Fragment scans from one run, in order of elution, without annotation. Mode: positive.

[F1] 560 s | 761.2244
MAJOR (> 20 %) at m/z 757.5197, 758.0221, 758.5244.
MINOR (≤ 20 %) at m/z 117.0973, 175.1378, 409.2702, 438.2899, 447.2926, 467.3108, 467.8139, 496.3326, 505.3355, 525.3547, 554.3728, 621.4187, 679.4607, 737.5022, 759.0264.

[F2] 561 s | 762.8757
MAJOR (> 20 %) at m/z 117.0972, 157.1277, 175.1367, 186.1296, 233.1784, 380.2499, 389.2550, 409.2686, 438.2907, 447.2949, 467.3119, 496.3293, 505.3362, 525.3528, 563.3769, 621.4200, 679.4592, 737.5024.

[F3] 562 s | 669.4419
MAJOR (> 20 %) at m/z 117.0974, 669.4406.
MINOR (≤ 20 %) at m/z 87.0511, 99.0859, 108.0928, 115.0832, 157.1258, 175.1374, 186.1296, 233.1790, 389.2494, 393.2118, 438.2909, 447.2922, 498.3120, 505.3376, 563.3748, 621.4202.

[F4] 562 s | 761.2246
MAJOR (> 20 %) at m/z 757.5206, 758.0220, 758.5247.
MINOR (≤ 20 %) at m/z 117.0967, 175.1381, 380.2493, 389.2526, 409.2696, 438.2898, 447.2940, 467.3121, 496.3341, 505.3364, 525.3534, 554.3733, 679.4587, 737.5035, 759.0230.

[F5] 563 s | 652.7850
MAJOR (> 20 %) at m/z 99.0878, 115.0807, 117.0970, 133.0918, 144.0847, 175.1377, 233.1810, 313.1973, 349.1857, 389.2517, 407.2289, 447.2922, 505.3345, 563.3809, 621.4171, 639.3927, 649.4305, 649.7652.

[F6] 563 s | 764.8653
MAJOR (> 20 %) at m/z 409.2686, 438.2902, 447.2947, 467.3102, 496.3326, 525.3528, 554.3743, 737.5057, 761.5008, 761.8362, 764.8629.
MINOR (≤ 20 %) at m/z 117.0971, 175.1381, 380.2501, 389.2513, 467.8124, 505.3350, 762.1710.

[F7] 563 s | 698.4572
MAJOR (> 20 %) at m/z 698.4539.
MINOR (≤ 20 %) at m/z 87.0512, 115.0818, 117.0975, 133.0914, 157.1269, 175.1405, 203.1307, 389.2557, 447.2898, 468.3103, 563.3750, 675.4617, 675.9570, 695.9686, 696.2191, 696.4708, 696.7275.

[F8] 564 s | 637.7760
MAJOR (> 20 %) at m/z 87.0522, 115.0843, 117.0962, 133.0925, 175.1387, 389.2519, 409.2682, 417.2713, 433.2799, 438.2911, 447.2935, 505.3346, 563.3743, 621.4230, 634.7471, 635.4116, 635.6648, 635.9221.

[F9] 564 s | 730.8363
MAJOR (> 20 %) at m/z 89.0661, 99.0861, 115.0821, 117.0976, 133.0923, 157.1298, 175.1386, 233.1780, 447.2935, 463.2912, 563.3785, 679.4601, 727.1375, 727.4818, 727.8018, 728.1516, 728.4996, 728.9973.

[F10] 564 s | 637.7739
MAJOR (> 20 %) at m/z 87.0510, 117.0980, 133.0913, 175.1382, 363.1980, 389.2569, 438.2878, 447.2953, 468.3027, 505.3362, 525.3561, 563.3742, 621.4124, 634.7514, 635.4131, 635.6610, 635.9119, 636.1668.

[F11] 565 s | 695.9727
MAJOR (> 20 %) at m/z 87.0508, 117.0976, 175.1366, 233.1781, 692.7837, 693.1196, 693.4545, 693.7910, 695.9694.
MINOR (≤ 20 %) at m/z 99.0869, 133.0925, 157.1274, 447.2926, 496.3312, 505.3330, 679.4625, 694.1181, 694.4471.

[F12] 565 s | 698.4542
MAJOR (> 20 %) at m/z 87.0516, 696.2180, 698.4564.
MINOR (≤ 20 %) at m/z 99.0882, 117.0966, 133.0911, 157.1267, 175.1370, 177.1175, 203.1317, 371.2490, 447.2921, 505.3281, 563.3711, 675.9518, 695.9695, 696.4681, 696.7250.

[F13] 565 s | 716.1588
MAJOR (> 20 %) at m/z 89.0655, 115.0797, 117.0963, 133.0915, 144.0826, 157.1268, 175.1371, 177.1167, 233.1758, 435.2604, 446.2819, 505.3311, 696.4694, 712.4733, 712.8018, 712.9730, 713.1372, 713.4750.

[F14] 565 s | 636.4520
MAJOR (> 20 %) at m/z 115.0823, 117.0977, 133.0918, 175.1380, 313.2023, 363.2028, 380.2487, 389.2500, 425.2648, 438.7914, 439.2838, 447.2915, 505.3356, 563.3789, 621.4152, 634.0836, 634.4063, 634.7546.

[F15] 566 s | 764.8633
MAJOR (> 20 %) at m/z 409.2709, 438.2922, 467.3123, 496.3332, 764.8649.
MINOR (≤ 20 %) at m/z 117.0971, 380.2501, 389.2546, 438.7921, 447.2961, 467.8152, 496.8367, 505.3372, 525.3546, 554.3734, 621.4183, 679.4613, 737.5035.

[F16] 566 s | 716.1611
MAJOR (> 20 %) at m/z 89.0661, 99.0865, 115.0809, 117.0972, 133.0923, 157.1287, 175.1404, 177.1174, 389.2604, 439.2851, 447.2938, 505.3318, 563.3715, 712.4786, 712.8026, 712.9786, 713.1392, 713.4731.

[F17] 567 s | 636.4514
MAJOR (> 20 %) at m/z 87.0509, 115.0822, 117.0958, 133.0934, 157.1279, 175.1375, 233.1793, 331.2130, 389.2529, 438.2928, 447.2940, 505.3368, 512.3271, 563.3772, 621.4194, 634.0814, 634.4204, 634.7524.

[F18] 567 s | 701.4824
MAJOR (> 20 %) at m/z 698.4557, 698.9563, 699.4564.
MINOR (≤ 20 %) at m/z 87.0521, 99.0871, 115.0824, 117.0986, 133.0927, 175.1387, 177.1149, 233.1806, 405.2443, 505.3330, 675.9524, 698.1287, 698.7984, 699.1237, 699.9598.

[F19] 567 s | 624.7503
MAJOR (> 20 %) at m/z 624.7518.
MINOR (≤ 20 %) at m/z 99.0875, 117.0971, 175.1378, 313.2071, 377.2182, 380.2469, 389.2553, 435.2599, 447.2941, 448.3019, 461.2955, 505.3362, 563.3802, 609.3873, 621.4206, 622.0369, 622.4235.

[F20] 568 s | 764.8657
MAJOR (> 20 %) at m/z 409.2705, 438.2920, 467.3114, 496.3341, 764.8647.
MINOR (≤ 20 %) at m/z 117.0975, 175.1393, 380.2512, 389.2540, 438.7937, 447.2949, 505.3367, 525.3546, 554.3739, 563.3785, 621.4185, 679.4627, 737.5067.

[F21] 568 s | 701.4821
MAJOR (> 20 %) at m/z 698.4534, 698.9550, 699.4570.
MINOR (≤ 20 %) at m/z 99.0879, 115.0817, 117.0971, 133.0915, 157.1283, 175.1376, 177.1183, 389.2512, 447.2924, 563.3764, 679.4556, 698.1287, 698.7864, 699.7285, 699.9675.

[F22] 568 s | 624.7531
MAJOR (> 20 %) at m/z 624.7525.
MINOR (≤ 20 %) at m/z 115.0812, 117.0970, 151.0917, 157.1104, 175.1376, 233.1794, 331.2140, 377.2187, 389.2540, 403.2545, 447.2957, 461.2919, 505.3376, 563.3795, 621.4191, 622.0300, 622.4243.

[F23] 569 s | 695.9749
MAJOR (> 20 %) at m/z 87.0509, 99.0869, 115.0822, 117.0964, 133.0904, 175.1378, 203.1328, 233.1797, 447.2972, 505.3329, 563.3670, 679.4628, 692.7816, 693.1174, 693.4554, 693.7856, 694.1246, 695.9716.

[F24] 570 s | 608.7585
MAJOR (> 20 %) at m/z 87.0509, 99.0883, 115.0833, 117.0973, 175.1374, 176.1427, 389.2543, 391.2302, 439.2867, 447.2949, 448.3026, 449.2727, 505.3398, 507.3175, 563.3829, 565.3564, 605.4116, 605.7328.

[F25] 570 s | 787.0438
MAJOR (> 20 %) at m/z 787.0445.
MINOR (≤ 20 %) at m/z 117.0971, 175.1389, 389.2556, 447.2941, 505.3364, 563.3706, 621.4167, 679.4626, 737.5059, 764.1993, 764.5314, 764.8636, 783.5406, 783.8778, 784.2118, 784.5411, 785.5333.

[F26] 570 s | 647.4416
MAJOR (> 20 %) at m/z 115.0823, 117.0979, 133.0918, 157.1263, 175.1381, 380.2487, 389.2553, 447.2875, 467.3145, 505.3435, 563.3749, 621.4142, 625.0854, 625.4147, 644.0881, 644.4330, 644.7593, 647.4443.

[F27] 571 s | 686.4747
MAJOR (> 20 %) at m/z 117.0974, 157.1282, 175.1373, 233.1786, 389.2524, 447.2919, 505.3358, 563.3747, 621.4167, 683.1170, 683.4459, 683.7840, 684.4595, 684.7215, 684.9641.
MINOR (≤ 20 %) at m/z 99.0863, 467.3170, 679.4557.

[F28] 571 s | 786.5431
MAJOR (> 20 %) at m/z 786.5416.
MINOR (≤ 20 %) at m/z 117.0972, 175.1383, 233.1799, 389.2539, 447.2952, 505.3355, 563.3764, 621.4221, 679.4612, 737.5058, 764.1968, 764.5276, 764.8633, 783.5417, 783.8792, 784.2114, 784.5433.

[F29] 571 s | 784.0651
MAJOR (> 20 %) at m/z 117.0964, 157.1277, 175.1390, 233.1795, 389.2545, 447.2941, 505.3342, 563.3771, 621.4160, 679.4621, 737.5087, 764.2015, 764.5287, 764.8624, 780.8484, 781.1870, 781.5171, 781.8526.

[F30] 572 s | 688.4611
MAJOR (> 20 %) at m/z 685.2119, 685.4608, 688.4578.
MINOR (≤ 20 %) at m/z 117.0964, 133.0923, 157.1276, 175.1381, 233.1790, 389.2546, 447.2916, 505.3346, 563.3801, 621.4232, 625.3749, 679.4590, 684.9639, 685.7118, 685.9604.

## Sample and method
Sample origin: Mus musculus
Acquired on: impact
Health: Chagas disease (infected)
Infection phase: pre
Method: LC-MS C18 positive ESI, maXis Impact
Treatment: Trypanosoma cruzi infection (CL+Luc)
Material: feces
Extract: 50% methanol
Latitude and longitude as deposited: 32.84 N, 117.26 W
Time: day 0 post-infection
